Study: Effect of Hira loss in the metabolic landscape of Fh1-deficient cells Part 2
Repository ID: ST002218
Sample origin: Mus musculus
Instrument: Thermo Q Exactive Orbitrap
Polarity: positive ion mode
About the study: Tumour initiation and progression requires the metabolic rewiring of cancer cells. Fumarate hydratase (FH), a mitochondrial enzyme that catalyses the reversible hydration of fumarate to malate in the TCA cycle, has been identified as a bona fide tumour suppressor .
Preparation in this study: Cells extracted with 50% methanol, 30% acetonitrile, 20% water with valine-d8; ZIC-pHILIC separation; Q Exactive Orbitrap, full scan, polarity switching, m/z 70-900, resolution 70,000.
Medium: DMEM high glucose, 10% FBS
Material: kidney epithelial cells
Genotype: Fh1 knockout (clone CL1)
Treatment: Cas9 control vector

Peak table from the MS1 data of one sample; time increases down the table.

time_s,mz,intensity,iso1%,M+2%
93,323.170,9.7e5,-,-
93,372.186,9.3e5,-,-
93,297.154,8.6e5,-,-
93,279.144,8.3e5,-,-
93,328.160,8.3e5,-,-
93,446.260,8.2e5,-,-
93,133.086,8.2e5,-,-
93,416.212,7.5e5,-,-
93,256.131,7.4e5,-,-
93,235.117,7.0e5,-,-
93,182.139,6.5e5,-,-
93,490.286,5.2e5,-,-
93,398.202,5.2e5,-,-
93,460.239,4.8e5,-,-
93,442.228,4.7e5,-,-
93,188.128,4.3e5,-,-
93,170.117,3.9e5,-,-
93,169.086,3.7e5,-,-
93,488.271,3.7e5,-,-
93,122.096,3.4e5,-,-
93,207.123,3.0e5,-,-
93,254.159,2.8e5,-,-
93,132.102,2.5e5,-,-
94,228.123,9.6e5,-,-
94,260.160,5.8e5,-,-
94,156.138,4.4e5,-,-
94,219.080,4.3e5,-,-
94,174.112,3.7e5,-,-
94,601.334,3.6e5,-,-
94,163.058,3.2e5,-,-
94,326.207,3.1e5,-,-
94,410.184,2.9e5,-,-
94,196.097,2.6e5,-,-
94,182.048,2.5e5,-,-
94,175.096,2.3e5,-,-
96,246.170,6.0e5,-,-
96,184.091,4.7e5,-,-
96,158.081,3.2e5,-,-
96,210.113,1.9e5,-,-
97,189.123,8.4e5,-,-
97,186.112,2.2e5,-,-
97,229.061,1.9e5,-,-
97,171.120,1.4e5,-,-
97,152.071,1.4e5,-,-
97,413.266,1.3e5,-,-
97,244.154,1.3e5,-,-
98,210.079,5.5e5,-,-
98,219.134,3.9e5,-,-
98,89.060,3.1e5,-,-
98,142.086,3.1e5,-,-
98,524.216,2.2e5,-,-
98,244.118,2.1e5,-,-
98,126.091,2.0e5,-,-
99,172.097,1.1e6,-,-
99,160.043,1.1e6,-,-
99,274.274,6.4e5,19,-
99,158.096,4.6e5,-,-
99,494.347,3.7e5,-,-
99,215.139,3.3e5,-,-
99,186.149,1.8e5,-,-
99,219.113,1.5e5,-,-
99,150.112,1.5e5,-,-
101,194.117,1.1e6,-,-
101,130.086,7.6e5,-,-
101,271.074,7.4e5,-,-
101,168.123,7.2e5,-,-
101,184.097,5.5e5,-,-
101,195.088,5.1e5,-,-
101,186.124,3.0e5,-,-
101,127.087,2.1e5,-,-
101,258.074,2.1e5,-,-
101,101.071,1.9e5,-,-
101,212.078,1.8e5,-,-
101,273.091,1.6e5,-,-
101,156.081,1.5e5,-,-
101,439.211,1.2e5,-,-
102,300.289,9.2e5,22,-
102,160.097,3.5e5,-,-
102,390.223,3.4e5,-,-
102,212.109,2.9e5,-,-
102,221.116,2.8e5,-,-
102,461.210,2.8e5,-,-
102,138.091,1.9e5,-,-
102,147.027,1.8e5,-,-
102,282.279,1.8e5,-,-
103,355.063,9.8e5,20,-
103,79.021,9.5e5,-,-
103,308.091,2.6e5,-,-
103,246.145,1.3e5,-,-
103,129.066,1.2e5,-,-
104,453.188,6.9e5,22,-
104,100.076,4.0e5,-,-
104,236.073,2.6e5,-,-
104,161.092,2.4e5,-,-
104,180.081,2.0e5,-,-
104,346.031,2.0e5,-,-
104,124.076,1.3e5,-,-
104,101.107,1.2e5,-,-
106,212.085,8.9e5,-,-
106,130.050,6.6e5,-,-
106,509.185,6.5e5,24,-
106,246.243,4.0e5,-,-
106,182.102,2.1e5,-,-
106,193.095,2.1e5,-,-
106,90.055,1.7e5,-,-
106,116.107,1.2e5,-,-
106,495.351,1.2e5,-,-
107,212.106,7.0e5,-,-
107,212.104,4.4e5,-,-
107,382.200,3.9e5,20,-
107,212.081,3.5e5,-,-
107,196.080,3.3e5,-,-
107,212.112,2.9e5,-,-
107,212.064,2.9e5,-,-
107,170.092,2.4e5,-,-
107,212.076,2.3e5,-,-
107,167.093,2.0e5,-,-
107,212.179,1.9e5,-,-
107,125.107,1.8e5,-,-
108,123.055,5.1e5,-,-
108,213.094,5.0e5,-,-
108,105.074,3.5e5,-,-
108,146.081,3.3e5,-,-
108,120.066,2.4e5,-,-
108,193.108,2.1e5,-,-
108,128.071,2.1e5,-,-
108,157.097,2.1e5,-,-
108,354.036,1.5e5,-,-
108,89.071,1.4e5,-,-
110,141.113,9.9e5,-,-
110,86.060,6.8e5,-,-
110,111.117,3.8e5,-,-
110,74.096,3.4e5,-,-
110,157.170,3.3e5,-,-
110,95.060,3.3e5,-,-
110,100.112,2.6e5,-,-
110,163.053,2.3e5,-,-
110,165.076,2.1e5,-,-
110,110.060,2.0e5,-,-
110,200.172,2.0e5,-,-
110,203.103,2.0e5,-,-
110,88.112,1.9e5,-,-
110,112.087,1.7e5,-,-
110,139.050,1.5e5,-,-
110,427.154,1.5e5,-,-
110,147.076,1.5e5,-,-
110,87.044,1.2e5,-,-
110,202.180,1.2e5,-,-
111,315.158,1.0e6,14,-
111,144.982,5.8e5,-,-
111,401.195,2.6e5,-,-
111,203.223,2.4e5,-,-
111,344.034,2.1e5,-,-
111,339.621,1.4e5,-,-
111,164.067,1.3e5,-,-
111,215.023,1.2e5,-,-
111,405.172,1.2e5,-,-
112,423.183,9.6e5,23,11
112,332.999,3.0e5,-,-
112,218.138,2.6e5,-,-
112,129.139,2.3e5,-,-
112,132.066,1.6e5,-,-
113,326.378,1.2e6,-,-
113,250.051,7.9e5,-,-
113,656.252,3.9e5,26,-
113,216.066,3.1e5,-,-
113,146.980,2.5e5,-,-
113,171.076,1.9e5,-,-
113,327.000,1.1e5,-,-
115,275.103,1.6e5,-,-
115,288.225,1.4e5,-,-
116,235.080,4.1e5,-,-
116,461.139,1.2e5,-,-
116,256.059,1.2e5,-,-
117,327.381,3.0e5,-,-
117,212.078,1.7e5,-,-
117,208.133,1.4e5,-,-
117,262.165,1.4e5,-,-
118,128.953,2.5e5,-,-
118,141.066,2.4e5,-,-
120,190.090,8.3e5,-,-
120,173.128,1.3e5,-,-
121,253.154,4.6e5,-,-
122,134.027,6.0e5,-,-
122,332.331,2.2e5,-,-
123,304.300,1.8e5,26,-
125,219.097,1.9e5,-,-
126,212.033,1.3e5,-,-
127,98.984,5.5e5,-,-
131,329.159,1.3e5,-,-
132,98.984,4.8e5,-,-
134,79.021,9.3e5,-,-
142,276.196,4.9e5,22,-
142,347.170,2.7e5,-,-
145,222.170,1.3e5,-,-
146,305.159,1.3e5,-,-
148,288.150,2.3e5,-,-
150,257.149,4.3e5,13,20
150,404.236,2.9e5,-,-
150,401.248,2.3e5,-,-
150,354.285,2.2e5,-,-
150,370.233,1.2e5,-,-
150,452.394,1.1e5,-,-
151,383.217,5.8e5,26,-
151,251.176,1.1e5,-,-
153,433.284,1.7e5,-,-
153,482.405,1.5e5,32,-
153,264.124,1.5e5,-,-
153,361.222,1.4e5,-,-
154,400.244,1.1e6,-,-
154,476.306,7.8e5,22,-
154,564.359,4.3e5,28,-
154,388.197,1.8e5,-,-
154,464.314,1.2e5,-,-
154,229.141,1.2e5,-,-
154,544.339,1.1e5,-,-
154,652.410,1.1e5,-,-
154,242.284,1.1e5,-,-
154,336.180,1.1e5,-,-
155,151.096,9.1e5,-,-
155,313.176,8.7e5,-,-
155,388.254,8.0e5,-,-
155,146.980,6.2e5,-,-
155,502.293,5.6e5,30,-
155,520.333,5.6e5,29,-
155,438.298,5.3e5,27,-
155,136.022,4.3e5,-,-
155,302.305,4.2e5,21,-
155,404.187,4.1e5,-,-
155,524.371,3.7e5,-,-
155,431.198,3.1e5,31,-
155,332.185,2.9e5,-,-
155,125.084,2.8e5,-,-
155,365.207,2.8e5,32,-
155,300.202,2.7e5,-,-
155,151.032,2.6e5,-,-
155,482.324,2.3e5,-,-
155,299.306,2.0e5,-,-
155,270.181,1.6e5,-,-
155,438.379,1.5e5,-,-
155,283.175,1.1e5,-,-
155,350.326,1.1e5,-,-
156,432.280,8.2e5,-,-
156,494.324,8.2e5,31,-
156,522.355,8.0e5,-,-
156,440.314,7.8e5,-,-
156,343.295,6.3e5,-,-
156,256.165,5.8e5,-,-
156,344.228,5.8e5,15,-
156,482.360,5.5e5,-,-
156,480.309,4.3e5,-,-
156,214.253,4.2e5,-,-
156,193.134,4.0e5,-,-
156,231.170,3.9e5,-,-
156,466.329,3.6e5,-,-
156,240.170,2.9e5,-,-
156,244.191,2.6e5,-,-
156,500.277,2.3e5,-,-
156,477.271,2.2e5,-,-
156,254.150,2.0e5,-,-
156,394.353,1.6e5,-,-
156,454.293,1.5e5,-,-
156,508.377,1.2e5,-,-
158,122.096,1.2e6,-,-
158,226.180,1.1e6,-,-
158,306.181,1.0e6,-,-
158,190.053,9.3e5,-,-
158,190.090,8.5e5,-,-
158,127.087,5.8e5,-,-
158,101.071,5.5e5,-,-
158,237.123,5.4e5,-,-
158,295.165,4.8e5,-,-
158,187.108,4.6e5,-,-
158,208.064,4.5e5,-,-
158,342.202,4.4e5,-,-
158,225.123,4.1e5,-,-
158,601.335,3.7e5,-,-
158,252.159,3.6e5,-,-
158,262.144,3.3e5,-,-
158,183.102,3.3e5,-,-
158,102.055,3.1e5,-,-
158,280.165,2.8e5,-,-
158,274.274,2.8e5,-,-
158,399.213,2.7e5,-,-
158,232.118,2.7e5,-,-
158,608.385,2.6e5,44,-
158,165.113,2.5e5,-,-
158,244.263,2.4e5,-,-
158,284.295,2.3e5,-,-
158,74.060,2.3e5,-,-
158,180.102,2.2e5,-,-
158,125.071,2.1e5,-,-
158,86.096,2.0e5,-,-
158,318.300,2.0e5,-,-
158,96.044,2.0e5,-,-
158,227.139,1.9e5,-,-
158,268.154,1.8e5,-,-
158,112.076,1.7e5,-,-
158,272.186,1.6e5,-,-
158,244.118,1.6e5,-,-
158,186.112,1.5e5,-,-
158,155.118,1.5e5,-,-
158,155.107,1.4e5,-,-
158,300.144,1.4e5,-,-
158,153.091,1.4e5,-,-
158,283.165,1.3e5,-,-
158,526.431,1.3e5,-,-
158,147.055,1.2e5,-,-
158,277.095,1.2e5,-,-
158,175.097,1.1e5,-,-
159,509.185,1.1e6,-,-
159,261.121,1.0e6,11,-
159,226.128,5.5e5,-,-
159,380.256,5.5e5,-,-
159,86.060,5.2e5,-,-
159,150.038,4.0e5,-,-
159,250.093,3.8e5,-,-
159,163.097,3.3e5,-,-
159,140.082,3.2e5,-,-
159,105.001,2.8e5,-,-
159,97.040,2.4e5,-,-
159,186.222,2.2e5,-,-
159,172.097,2.1e5,-,-
159,226.108,2.0e5,-,-
159,198.113,1.9e5,-,-
159,234.134,1.5e5,-,-
159,224.128,1.4e5,-,-
159,570.457,1.4e5,-,-
159,126.092,1.3e5,-,-
160,168.066,1.1e6,-,-
160,150.055,7.1e5,-,-
160,196.064,5.7e5,-,-
160,215.139,5.2e5,-,-
160,116.071,2.9e5,-,-
160,158.081,2.7e5,-,-
160,142.086,2.4e5,-,-
160,213.122,1.6e5,-,-
160,143.081,1.3e5,-,-
161,171.078,8.8e5,-,-
161,124.076,5.6e5,-,-
161,244.154,3.6e5,-,-
161,254.160,3.0e5,-,-
161,160.097,2.7e5,-,-
161,111.055,2.3e5,-,-
161,106.086,2.1e5,-,-
161,247.111,1.3e5,-,-
163,112.087,4.1e5,-,-
163,203.103,2.9e5,-,-
163,110.071,1.8e5,-,-
163,169.097,1.8e5,-,-
163,486.281,1.5e5,-,-
163,138.055,1.4e5,-,-
163,440.148,1.4e5,-,-
163,114.055,1.3e5,-,-
163,109.076,1.2e5,-,-
164,98.984,5.2e5,-,-
164,90.091,3.5e5,-,-
164,170.141,2.3e5,-,-
164,266.138,1.7e5,-,-
165,88.076,7.4e5,-,-
167,309.326,3.2e5,-,-
167,137.046,2.5e5,-,-
168,146.165,7.1e5,10,-
168,99.055,2.0e5,-,-
168,177.054,1.1e5,-,-
168,402.358,1.1e5,-,-
169,163.053,2.9e5,-,-
169,157.170,2.8e5,-,-
169,302.149,1.4e5,-,-
169,212.062,1.1e5,-,-
170,98.984,4.4e5,-,-
172,212.084,3.2e5,-,-
172,377.145,1.8e5,-,-
173,151.061,1.5e5,-,-
173,283.103,1.1e5,-,-
174,208.118,2.0e5,-,-
175,128.071,1.8e5,-,-
175,425.214,1.5e5,-,-
177,98.984,5.7e5,-,-
177,246.114,1.2e5,-,-
178,79.021,1.1e6,-,-
178,220.209,2.2e5,-,-
178,191.111,1.2e5,-,-
179,90.055,2.8e5,-,-
179,475.170,1.8e5,-,-
179,260.149,1.3e5,-,-
179,98.023,1.3e5,-,-
180,184.097,1.1e6,7,-
180,88.022,5.4e5,-,-
180,323.181,4.6e5,-,-
180,95.060,2.9e5,-,-
180,191.049,2.7e5,-,-
180,111.067,2.4e5,-,-
180,175.054,2.4e5,-,-
180,264.082,2.0e5,-,-
180,480.232,1.6e5,-,-
180,174.112,1.4e5,-,-
180,307.186,1.2e5,-,-
180,506.296,1.2e5,-,-
180,435.177,1.1e5,-,-
